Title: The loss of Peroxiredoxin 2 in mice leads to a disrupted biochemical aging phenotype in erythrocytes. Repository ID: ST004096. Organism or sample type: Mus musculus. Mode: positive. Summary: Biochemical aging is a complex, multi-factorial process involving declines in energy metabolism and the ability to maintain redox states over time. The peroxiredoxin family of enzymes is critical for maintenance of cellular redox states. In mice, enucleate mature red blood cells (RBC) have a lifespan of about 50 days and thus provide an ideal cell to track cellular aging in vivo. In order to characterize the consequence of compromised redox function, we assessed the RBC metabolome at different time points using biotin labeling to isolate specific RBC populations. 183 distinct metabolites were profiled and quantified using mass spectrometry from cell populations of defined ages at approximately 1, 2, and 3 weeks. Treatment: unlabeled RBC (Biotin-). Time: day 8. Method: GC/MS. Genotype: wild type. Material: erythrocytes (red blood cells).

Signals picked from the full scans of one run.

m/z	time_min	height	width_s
157.2	3.95	3.8e5	1
129.0	3.95	3.2e5	1
72.1	4.07	1.2e6	1
73.0	4.07	1.4e7	1
147.1	4.07	1.0e7	1
174.1	4.07	2.2e6	1
77.0	4.07	2.2e6	1
262.2	4.07	2.2e6	1
151.1	4.07	1.8e6	1
266.2	4.07	1.0e6	1
131.0	4.07	8.6e5	1
221.1	4.07	6.6e5	1
168.1	4.07	6.0e5	1
150.2	4.07	5.5e5	1
145.2	4.07	4.3e5	1
133.1	4.07	3.8e5	1
130.6	4.07	3.7e5	2
158.0	4.07	3.4e5	1
100.0	4.08	1.2e6	1
146.0	4.08	9.7e5	1
59.1	4.08	3.8e5	1
207.1	4.15	1.1e6	2
86.1	4.21	8.4e5	1
173.6	4.33	4.1e5	1
130.1	4.33	1.7e6	1
174.1	4.33	1.7e6	1
100.1	4.33	3.3e5	1
129.7	4.34	7.5e5	2
72.0	4.35	4.0e6	2
189.2	4.35	8.9e5	1
73.0	4.36	7.4e7	1
147.0	4.36	5.3e7	1
117.0	4.36	4.5e7	1
191.1	4.36	8.9e6	1
66.2	4.36	6.4e6	1
190.2	4.36	6.1e6	1
133.0	4.36	3.7e6	1
146.1	4.36	3.4e6	2
59.1	4.36	2.8e6	1
219.1	4.36	2.3e6	1
